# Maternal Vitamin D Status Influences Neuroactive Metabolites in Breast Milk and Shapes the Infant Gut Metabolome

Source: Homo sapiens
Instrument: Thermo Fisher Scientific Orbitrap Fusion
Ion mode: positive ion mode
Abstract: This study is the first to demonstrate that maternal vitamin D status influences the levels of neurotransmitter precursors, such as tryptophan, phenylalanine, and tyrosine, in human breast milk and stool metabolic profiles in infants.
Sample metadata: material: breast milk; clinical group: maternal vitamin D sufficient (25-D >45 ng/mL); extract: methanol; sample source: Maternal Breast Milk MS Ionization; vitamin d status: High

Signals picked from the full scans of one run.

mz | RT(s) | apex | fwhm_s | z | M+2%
434.3121 | 1190 | 4.1e4 | 12 | 1 | -
121.0648 | 1190 | 3.3e4 | 9 | - | -
402.7448 | 1190 | 1.7e4 | 10 | - | -
452.7884 | 1190 | 1.5e4 | 10 | 2 | -
228.1201 | 1190 | 9.9e4 | 10 | - | -
235.6024 | 1190 | 9.6e4 | 9 | - | -
403.2184 | 1190 | 6.2e4 | 7 | 2 | -
475.1758 | 1190 | 4.8e4 | 10 | 1 | -
405.2167 | 1190 | 4.7e4 | 7 | 2 | -
235.6078 | 1190 | 3.2e4 | 10 | - | -
258.6175 | 1190 | 3.1e4 | 10 | 2 | -
215.5930 | 1190 | 2.4e4 | 9 | - | -
407.3012 | 1190 | 2.2e4 | 14 | - | -
400.7466 | 1190 | 2.2e4 | 9 | - | -
224.5983 | 1190 | 2.0e4 | 9 | - | -
591.8447 | 1190 | 1.9e4 | 7 | 2 | -
224.0944 | 1190 | 1.4e4 | 8 | - | -
257.6198 | 1191 | 7.3e4 | 10 | 2 | -
401.7471 | 1191 | 3.5e4 | 11 | - | -
402.7148 | 1191 | 3.3e4 | 7 | - | -
438.3152 | 1191 | 2.7e4 | 12 | - | -
516.2373 | 1191 | 2.3e4 | 169 | - | -
307.2478 | 1191 | 1.7e4 | 13 | - | -
590.8436 | 1191 | 1.6e4 | 6 | 2 | -
235.1086 | 1191 | 1.6e4 | 9 | - | -
369.3186 | 1191 | 1.6e4 | 11 | - | -
395.2327 | 1192 | 5.3e4 | 7 | 2 | -
207.6068 | 1192 | 2.6e4 | 9 | 2 | -
239.1030 | 1192 | 1.6e4 | 10 | - | -
432.1787 | 1192 | 1.5e4 | 10 | - | -
404.7207 | 1192 | 5.1e4 | 8 | - | -
228.6218 | 1192 | 2.9e4 | 10 | - | -
415.2184 | 1192 | 2.9e4 | 12 | - | -
246.1118 | 1192 | 2.2e4 | 9 | - | -
453.7892 | 1192 | 2.1e4 | 9 | - | -
475.3637 | 1192 | 1.9e4 | 15 | - | -
582.8576 | 1192 | 1.7e4 | 7 | 2 | -
393.2724 | 1192 | 1.5e4 | 6 | - | -
393.2700 | 1192 | 1.5e4 | 10 | - | -
537.3277 | 1192 | 1.4e4 | 14 | - | -
444.2965 | 1193 | 7.6e4 | 13 | 1 | -
348.1216 | 1193 | 6.2e4 | 11 | - | -
350.1171 | 1193 | 2.3e4 | 10 | - | -
493.1863 | 1193 | 1.6e4 | 8 | - | -
238.1042 | 1193 | 9.9e4 | 11 | 2 | -
419.3014 | 1193 | 1.5e4 | 12 | - | -
372.3039 | 1194 | 2.0e4 | 5 | - | -
377.2559 | 1194 | 3.6e4 | 9 | - | -
454.2903 | 1195 | 1.4e4 | 10 | 2 | -
376.2702 | 1196 | 3.8e4 | 11 | - | -
371.2924 | 1196 | 2.0e4 | 10 | - | -
371.3500 | 1196 | 1.7e4 | 20 | - | -
376.2441 | 1197 | 1.6e4 | 2 | - | -
449.3481 | 1198 | 2.6e4 | 19 | - | -
371.3006 | 1202 | 9.3e4 | 11 | - | -
112.5196 | 1202 | 1.3e4 | 14 | - | -
369.3188 | 1203 | 1.5e4 | 12 | - | -
387.1928 | 1203 | 4.4e4 | 9 | 1 | -
371.3007 | 1205 | 8.9e4 | 6 | 1 | -
346.1074 | 1205 | 2.0e4 | 10 | - | -
371.3630 | 1207 | 2.1e4 | 12 | - | -
193.0853 | 1207 | 2.3e4 | 10 | - | -
159.1492 | 1208 | 2.2e4 | 10 | - | -
372.3033 | 1209 | 1.7e4 | 12 | - | -
371.3444 | 1210 | 1.7e4 | 18 | - | -
371.2673 | 1212 | 1.7e4 | 6 | - | -
371.4012 | 1212 | 1.6e4 | 18 | - | -
201.9757 | 1212 | 1.3e4 | 11 | - | -
311.0813 | 1213 | 1.7e4 | 10 | - | -
270.0549 | 1214 | 1.6e4 | 10 | - | -
191.1794 | 1214 | 1.7e4 | 16 | - | -
371.3531 | 1215 | 1.4e4 | 11 | - | -
209.1900 | 1216 | 2.8e4 | 18 | - | -
223.1692 | 1216 | 1.7e4 | 24 | - | -
183.1380 | 1217 | 1.6e4 | 19 | - | -
415.2112 | 1220 | 9.9e4 | 10 | 1 | -
175.1117 | 1220 | 1.9e4 | 19 | - | -
432.2376 | 1220 | 3.9e4 | 9 | 1 | -
371.3679 | 1222 | 1.6e4 | 6 | - | -
183.0805 | 1223 | 2.3e4 | 14 | - | -
217.0853 | 1223 | 1.4e4 | 9 | - | -
295.1903 | 1224 | 4.6e4 | 10 | - | -
299.0813 | 1224 | 1.7e4 | 9 | - | -
392.1363 | 1224 | 1.4e4 | 10 | - | -
172.1696 | 1224 | 1.0e5 | 2 | - | -
116.1070 | 1224 | 8.9e4 | 2 | - | -
200.2009 | 1224 | 2.8e4 | 2 | - | -
156.1383 | 1224 | 2.8e4 | 2 | - | -
144.1383 | 1224 | 2.4e4 | 2 | - | -
372.3035 | 1224 | 1.7e4 | 11 | - | -
306.2638 | 1225 | 1.7e4 | 12 | - | -
371.3007 | 1226 | 9.3e4 | 21 | - | -
343.2663 | 1226 | 2.5e4 | 168 | 1 | 23
112.5197 | 1227 | 1.4e4 | 55 | - | -
371.3001 | 1230 | 8.1e4 | 2 | - | -
372.3026 | 1232 | 2.1e4 | 7 | - | -
288.2532 | 1233 | 2.7e4 | 15 | - | -
371.3034 | 1233 | 4.4e4 | 5 | - | -
250.1186 | 1234 | 2.8e4 | 10 | - | -
277.2161 | 1235 | 1.5e4 | 15 | - | -
295.2267 | 1236 | 5.1e4 | 14 | 1 | -
371.2666 | 1236 | 1.8e4 | 16 | - | -
371.2616 | 1238 | 2.1e4 | 8 | - | -
251.1641 | 1239 | 3.8e4 | 12 | 1 | -
371.3007 | 1241 | 1.1e5 | 13 | 1 | -
415.2113 | 1242 | 1.6e4 | 11 | - | -
371.2270 | 1243 | 2.1e4 | 14 | - | -
102.0339 | 1243 | 2.1e4 | 338 | - | -
371.3992 | 1245 | 1.5e4 | 17 | - | -
224.1182 | 1245 | 1.3e4 | 12 | - | -
371.2632 | 1246 | 2.1e4 | 10 | - | -
158.0965 | 1246 | 1.5e4 | 14 | - | -
371.3004 | 1248 | 1.0e5 | 9 | - | -
234.1619 | 1248 | 1.3e4 | 8 | - | -
371.3523 | 1248 | 1.3e4 | 4 | - | -
174.1277 | 1249 | 3.0e4 | 13 | - | -
256.1455 | 1251 | 2.5e4 | 66 | - | -
219.1743 | 1251 | 1.4e4 | 10 | - | -
371.3588 | 1252 | 1.5e4 | 22 | - | -
371.2802 | 1252 | 1.4e4 | 13 | 3 | -
371.3484 | 1255 | 1.6e4 | 8 | - | -
371.2655 | 1255 | 1.6e4 | 10 | - | -
371.3008 | 1256 | 1.0e5 | 13 | 1 | -
219.1128 | 1256 | 3.0e4 | 10 | - | -
213.1486 | 1256 | 1.3e4 | 13 | - | -
371.4006 | 1257 | 1.6e4 | 32 | - | -
371.3667 | 1258 | 2.4e4 | 20 | - | -
210.1852 | 1259 | 4.2e4 | 10 | - | -
240.1805 | 1259 | 1.4e4 | 36 | - | -
195.1016 | 1260 | 1.5e4 | 19 | - | -
243.1955 | 1260 | 1.7e4 | 11 | - | -
255.6496 | 1261 | 1.7e4 | 35 | - | -
112.5197 | 1261 | 1.4e4 | 14 | - | -
113.0168 | 1262 | 2.5e4 | 452 | - | -
153.9934 | 1263 | 2.5e4 | 502 | - | -
372.3321 | 1263 | 1.5e4 | 3 | - | -
371.2625 | 1267 | 1.7e4 | 5 | - | -
306.1897 | 1269 | 7.1e4 | 115 | - | -
371.2274 | 1270 | 2.1e4 | 20 | - | -
201.9757 | 1271 | 1.3e4 | 39 | - | -
371.3007 | 1271 | 1.1e5 | 9 | 1 | -
371.3653 | 1275 | 2.0e4 | 9 | - | -
170.0964 | 1275 | 7.2e4 | 15 | 1 | -
480.2984 | 1279 | 1.4e4 | 10 | - | -
371.2926 | 1281 | 2.6e4 | 4 | - | -
284.9108 | 1281 | 1.9e4 | 118 | - | -
267.6098 | 1282 | 1.6e4 | 10 | - | -
178.9907 | 1282 | 1.5e4 | 182 | - | -
371.3008 | 1283 | 1.1e5 | 14 | 1 | -
502.2922 | 1284 | 6.2e4 | 10 | 1 | -
526.2921 | 1284 | 2.8e4 | 9 | 1 | -
293.2111 | 1284 | 2.3e4 | 17 | - | -
371.2300 | 1285 | 1.9e4 | 12 | - | -
371.3719 | 1285 | 1.4e4 | 4 | - | -
371.3653 | 1287 | 2.7e4 | 9 | - | -
224.1182 | 1287 | 1.5e4 | 15 | - | -
311.2215 | 1288 | 1.5e4 | 16 | - | -
218.1652 | 1289 | 1.5e4 | 15 | - | -
371.2665 | 1289 | 1.9e4 | 5 | - | -
523.8719 | 1289 | 1.3e4 | 22 | - | -
546.4874 | 1290 | 2.5e4 | 11 | 1 | -
471.2455 | 1291 | 1.6e4 | 72 | - | -
371.2639 | 1292 | 2.5e4 | 7 | - | -
229.0859 | 1293 | 9.0e4 | 11 | - | -
354.2851 | 1293 | 2.1e4 | 11 | - | -
201.1274 | 1294 | 1.4e4 | 35 | - | -
189.1274 | 1295 | 1.3e4 | 34 | - | -
543.2850 | 1297 | 3.6e4 | 87 | - | -
371.3987 | 1297 | 1.6e4 | 14 | - | -
371.3549 | 1297 | 1.4e4 | 8 | - | -
372.3031 | 1299 | 1.9e4 | 6 | - | -
610.3629 | 1299 | 1.8e4 | 73 | - | -
526.2921 | 1300 | 2.9e4 | 11 | - | -
544.2874 | 1300 | 1.3e4 | 60 | - | -
615.3419 | 1301 | 1.5e4 | 68 | - | -
371.3620 | 1301 | 1.5e4 | 6 | - | -
478.2921 | 1301 | 1.0e5 | 12 | 1 | -
306.6910 | 1302 | 2.7e4 | 88 | - | -
371.4029 | 1302 | 1.7e4 | 15 | - | -
371.3008 | 1303 | 1.0e5 | 10 | - | -
197.1536 | 1304 | 2.7e4 | 18 | - | -
371.3676 | 1304 | 2.1e4 | 15 | - | -
253.1798 | 1304 | 4.2e4 | 13 | - | -
112.5197 | 1304 | 1.4e4 | 10 | - | -
305.6913 | 1305 | 2.3e4 | 21 | - | -
296.2946 | 1305 | 2.3e4 | 11 | - | -
401.3643 | 1305 | 2.9e4 | 11 | - | -
502.2922 | 1305 | 2.1e4 | 9 | 1 | -
371.3365 | 1307 | 4.2e4 | 9 | - | -
377.3243 | 1308 | 1.5e4 | 30 | - | -
258.2427 | 1309 | 2.5e4 | 10 | - | -
520.3389 | 1309 | 2.9e4 | 11 | 1 | -
371.2602 | 1310 | 1.8e4 | 15 | - | -
299.2580 | 1312 | 4.1e4 | 11 | 1 | -
356.1366 | 1312 | 3.5e4 | 113 | 1 | -
195.9935 | 1312 | 2.7e4 | 564 | - | -
317.2684 | 1312 | 1.4e4 | 11 | - | -
281.2475 | 1312 | 3.0e4 | 14 | - | -
326.1287 | 1312 | 1.3e4 | 16 | - | -
165.9829 | 1313 | 3.2e4 | 185 | - | -
301.2373 | 1313 | 2.7e4 | 19 | - | -
315.1192 | 1313 | 2.0e4 | 10 | - | -
125.9863 | 1313 | 2.3e4 | 12 | - | -
372.3032 | 1313 | 2.2e4 | 5 | - | -
369.3188 | 1313 | 2.1e4 | 8 | - | -
246.1615 | 1314 | 2.3e4 | 42 | - | -
284.1436 | 1314 | 1.7e4 | 13 | - | -
181.9882 | 1315 | 3.2e4 | 10 | - | -
176.9538 | 1315 | 1.8e4 | 11 | - | -
140.9617 | 1315 | 1.7e4 | 12 | - | -
140.9957 | 1315 | 1.5e4 | 16 | - | -
174.9567 | 1315 | 6.1e4 | 16 | - | -
141.9586 | 1315 | 4.9e4 | 12 | - | -
309.1259 | 1315 | 4.4e4 | 12 | - | -
392.2540 | 1315 | 3.2e4 | 9 | - | -
437.2421 | 1315 | 2.7e4 | 10 | - | -
371.3641 | 1315 | 2.6e4 | 9 | - | -
316.1207 | 1315 | 2.3e4 | 11 | - | -
411.0514 | 1315 | 1.8e4 | 11 | - | -
597.3858 | 1315 | 1.6e4 | 12 | 1 | -
371.2765 | 1315 | 1.6e4 | 11 | - | -
171.9594 | 1315 | 1.5e4 | 12 | - | -
186.9810 | 1315 | 5.8e4 | 14 | - | -
480.2638 | 1315 | 3.7e4 | 10 | 1 | -
182.9852 | 1316 | 9.2e4 | 12 | - | -
285.1021 | 1316 | 4.7e4 | 17 | 1 | -
223.9884 | 1317 | 8.2e4 | 534 | - | -
172.9563 | 1317 | 2.9e4 | 16 | - | -
298.1325 | 1317 | 1.6e4 | 11 | - | -
167.0128 | 1317 | 3.2e4 | 13 | - | -
311.2216 | 1317 | 2.8e4 | 23 | 1 | -
441.2436 | 1317 | 1.7e4 | 10 | - | -
470.4198 | 1317 | 1.7e4 | 12 | - | -
402.3575 | 1317 | 1.4e4 | 10 | - | -
354.1237 | 1318 | 3.1e4 | 17 | - | -
295.2267 | 1318 | 2.0e4 | 14 | - | -
444.4041 | 1318 | 1.8e4 | 17 | - | -
176.9522 | 1318 | 1.8e4 | 16 | - | -
173.1536 | 1318 | 1.4e4 | 13 | - | -
429.3683 | 1318 | 2.1e4 | 13 | - | -
371.3531 | 1318 | 1.5e4 | 10 | - | -
371.3289 | 1319 | 1.1e5 | 60 | 1 | -
371.3485 | 1320 | 2.1e4 | 9 | - | -
219.1955 | 1322 | 4.1e4 | 11 | - | -
372.3034 | 1323 | 2.5e4 | 3 | - | -
200.2009 | 1324 | 4.0e4 | 13 | - | -
251.1277 | 1324 | 1.8e4 | 12 | - | -
255.2318 | 1325 | 3.2e4 | 14 | 1 | -
430.8877 | 1325 | 1.4e4 | 14 | - | -
371.3405 | 1326 | 3.2e4 | 7 | - | -
454.2923 | 1327 | 5.5e4 | 11 | - | -
371.2589 | 1327 | 1.5e4 | 10 | - | -
372.3034 | 1327 | 2.1e4 | 5 | - | -
286.9307 | 1327 | 1.5e4 | 8 | - | -
285.9324 | 1328 | 2.0e4 | 9 | - | -
111.5220 | 1328 | 3.8e4 | 225 | - | -
284.9339 | 1328 | 2.0e4 | 10 | - | -
455.2957 | 1328 | 1.3e4 | 12 | - | -
293.2110 | 1329 | 5.4e4 | 12 | 1 | -
371.2809 | 1330 | 1.4e4 | 3 | - | -
496.3391 | 1330 | 1.0e5 | 11 | 1 | -
306.6910 | 1332 | 3.0e4 | 22 | - | -
211.1692 | 1332 | 3.0e4 | 16 | - | -
227.9828 | 1332 | 2.2e4 | 37 | - | -
516.2373 | 1332 | 1.9e4 | 30 | - | -
255.1478 | 1333 | 5.5e4 | 299 | - | -
371.3655 | 1333 | 2.7e4 | 7 | - | -
371.2310 | 1333 | 1.6e4 | 3 | - | -
358.1321 | 1333 | 1.4e4 | 117 | - | -
371.2509 | 1333 | 1.3e4 | 7 | - | -
234.1852 | 1334 | 1.7e4 | 12 | - | -
504.3079 | 1334 | 1.5e4 | 12 | - | -
112.5197 | 1335 | 1.4e4 | 31 | - | -
199.9879 | 1335 | 3.0e4 | 85 | - | -
371.2265 | 1335 | 2.7e4 | 2 | - | -
284.9107 | 1336 | 2.0e4 | 30 | - | -
371.4030 | 1337 | 2.1e4 | 1 | - | -
371.2605 | 1338 | 2.4e4 | 3 | 1 | -
156.9660 | 1338 | 1.4e4 | 38 | - | -
372.3036 | 1339 | 2.9e4 | 10 | - | -
369.3191 | 1339 | 2.0e4 | 3 | - | -
315.1954 | 1339 | 2.2e4 | 9 | 1 | -
523.8720 | 1341 | 2.3e4 | 22 | - | -
269.2111 | 1342 | 4.4e4 | 14 | - | -
251.2005 | 1342 | 4.1e4 | 12 | 1 | -
254.1476 | 1342 | 1.7e4 | 4 | - | -
329.2023 | 1342 | 1.4e4 | 3 | - | -
280.1624 | 1343 | 2.3e4 | 12 | - | -
372.3028 | 1344 | 3.2e4 | 10 | - | -
371.2887 | 1344 | 2.6e4 | 9 | - | -
167.0339 | 1345 | 4.2e4 | 10 | - | -
309.1863 | 1345 | 2.0e4 | 13 | - | -
371.2680 | 1345 | 1.6e4 | 7 | - | -
112.5196 | 1345 | 1.3e4 | 6 | - | -
371.2609 | 1346 | 2.4e4 | 6 | - | -
293.2111 | 1346 | 4.8e4 | 11 | 1 | -
219.1743 | 1346 | 1.9e4 | 13 | - | -
275.2005 | 1347 | 1.4e4 | 12 | - | -
432.2798 | 1347 | 2.1e4 | 537 | - | -
371.3024 | 1349 | 1.1e5 | 2 | 1 | -
425.3733 | 1349 | 1.6e4 | 8 | - | -
369.3117 | 1349 | 1.3e4 | 3 | - | -
165.9829 | 1350 | 2.8e4 | 17 | - | -
424.2851 | 1352 | 1.9e4 | 11 | - | -
351.2286 | 1353 | 3.6e4 | 14 | - | -
374.1383 | 1353 | 2.9e4 | 11 | - | -
488.3350 | 1353 | 2.8e4 | 8 | - | -
588.9250 | 1353 | 1.3e4 | 13 | - | -
371.2847 | 1353 | 1.5e4 | 14 | - | -
540.3771 | 1354 | 3.6e4 | 8 | 1 | -
367.1183 | 1354 | 2.5e4 | 11 | - | -
190.0009 | 1355 | 5.3e4 | 11 | - | -
454.2925 | 1355 | 4.0e4 | 10 | 1 | -
303.6832 | 1355 | 3.6e4 | 7 | - | -
423.7836 | 1355 | 3.4e4 | 13 | - | -
177.6013 | 1355 | 2.8e4 | 10 | - | -
404.2681 | 1355 | 2.0e4 | 11 | 2 | -
184.1121 | 1355 | 2.0e4 | 12 | - | -
302.6829 | 1355 | 1.6e4 | 8 | - | -
394.2838 | 1355 | 1.6e4 | 15 | - | -
301.6829 | 1355 | 1.5e4 | 7 | - | -
227.6142 | 1355 | 1.4e4 | 8 | - | -
603.3499 | 1355 | 1.4e4 | 8 | - | -
369.1597 | 1355 | 8.7e4 | 12 | 1 | -
352.2262 | 1355 | 2.0e4 | 13 | - | -
205.6022 | 1355 | 1.5e4 | 12 | - | -
403.2704 | 1356 | 4.2e4 | 14 | - | -
372.3037 | 1356 | 3.3e4 | 9 | - | -
294.1952 | 1356 | 2.9e4 | 7 | - | -
377.1464 | 1356 | 2.8e4 | 12 | - | -
540.8785 | 1356 | 2.4e4 | 7 | - | -
371.2293 | 1356 | 1.9e4 | 5 | - | -
198.1146 | 1356 | 1.8e4 | 11 | - | -
371.2799 | 1356 | 1.4e4 | 10 | - | -
303.1815 | 1357 | 9.6e4 | 9 | - | -
602.3466 | 1357 | 3.6e4 | 7 | - | -
302.1813 | 1357 | 3.4e4 | 8 | - | -
440.2884 | 1357 | 2.9e4 | 7 | 2 | -
206.1007 | 1357 | 2.8e4 | 10 | - | -
402.2699 | 1357 | 2.6e4 | 10 | 2 | -
351.7302 | 1357 | 1.7e4 | 12 | - | -
201.1849 | 1357 | 1.7e4 | 10 | - | -
369.1142 | 1357 | 1.5e4 | 13 | - | -
208.0986 | 1357 | 6.3e4 | 11 | 2 | -
304.1793 | 1357 | 3.8e4 | 8 | - | -
191.9963 | 1357 | 2.3e4 | 10 | - | -
371.3485 | 1357 | 1.4e4 | 6 | - | -
275.2217 | 1358 | 7.7e4 | 9 | 1 | -
188.0005 | 1358 | 2.8e4 | 11 | - | -
640.4654 | 1358 | 1.3e4 | 13 | - | -
496.3391 | 1358 | 7.4e4 | 11 | 1 | -
183.1743 | 1358 | 3.6e4 | 11 | - | -
403.7716 | 1358 | 2.6e4 | 11 | - | -
488.8367 | 1358 | 1.9e4 | 9 | - | -
277.1797 | 1358 | 1.8e4 | 10 | - | -
588.4236 | 1358 | 1.7e4 | 13 | 1 | -
221.1172 | 1359 | 2.4e4 | 9 | - | -
233.1536 | 1359 | 6.7e4 | 12 | - | -
424.7815 | 1360 | 1.5e4 | 11 | - | -
215.1430 | 1360 | 1.4e4 | 18 | - | -
371.3668 | 1360 | 2.4e4 | 16 | - | -
371.3530 | 1360 | 2.1e4 | 13 | - | -
371.2908 | 1361 | 3.0e4 | 3 | - | -
371.2274 | 1361 | 2.3e4 | 44 | - | -
371.2841 | 1363 | 1.7e4 | 3 | - | -
256.1754 | 1363 | 1.4e4 | 88 | - | -
371.2645 | 1364 | 3.1e4 | 9 | 1 | -
543.2850 | 1365 | 3.9e4 | 155 | - | -
371.4004 | 1365 | 1.9e4 | 36 | - | -
287.2005 | 1365 | 1.3e4 | 12 | - | -
371.2890 | 1366 | 2.8e4 | 10 | - | -
402.9551 | 1366 | 1.6e4 | 12 | - | -
306.1898 | 1367 | 6.8e4 | 160 | - | -
327.0780 | 1367 | 3.6e4 | 19 | 1 | -
371.2315 | 1367 | 1.5e4 | 10 | - | -
404.9544 | 1367 | 1.5e4 | 15 | - | -
481.3113 | 1368 | 3.9e4 | 10 | - | -
371.3443 | 1368 | 2.5e4 | 6 | - | -
544.2876 | 1368 | 1.4e4 | 23 | - | -
371.3589 | 1368 | 1.3e4 | 12 | - | -
371.3484 | 1370 | 1.7e4 | 11 | - | -
524.8710 | 1370 | 1.4e4 | 14 | - | -
371.2699 | 1371 | 1.3e4 | 8 | - | -
212.0528 | 1372 | 3.9e4 | 11 | 1 | -
522.3547 | 1375 | 3.3e4 | 12 | - | -
202.1802 | 1375 | 4.6e4 | 847 | - | -
369.3192 | 1376 | 2.2e4 | 2 | - | -
237.1849 | 1376 | 1.3e4 | 19 | - | -
394.2837 | 1376 | 1.3e4 | 12 | - | -
371.2926 | 1377 | 3.8e4 | 12 | - | -
403.2703 | 1377 | 2.4e4 | 12 | - | -
371.3645 | 1377 | 2.5e4 | 16 | - | -
265.2161 | 1377 | 2.1e4 | 13 | - | -
335.2094 | 1377 | 1.7e4 | 10 | - | -
289.1538 | 1378 | 3.5e4 | 10 | - | -
423.7836 | 1378 | 2.5e4 | 11 | 2 | -
177.6012 | 1378 | 1.9e4 | 12 | - | -
206.1007 | 1378 | 1.4e4 | 9 | - | -
540.3767 | 1378 | 1.4e4 | 5 | 2 | -
303.1814 | 1379 | 2.8e4 | 8 | 2 | -
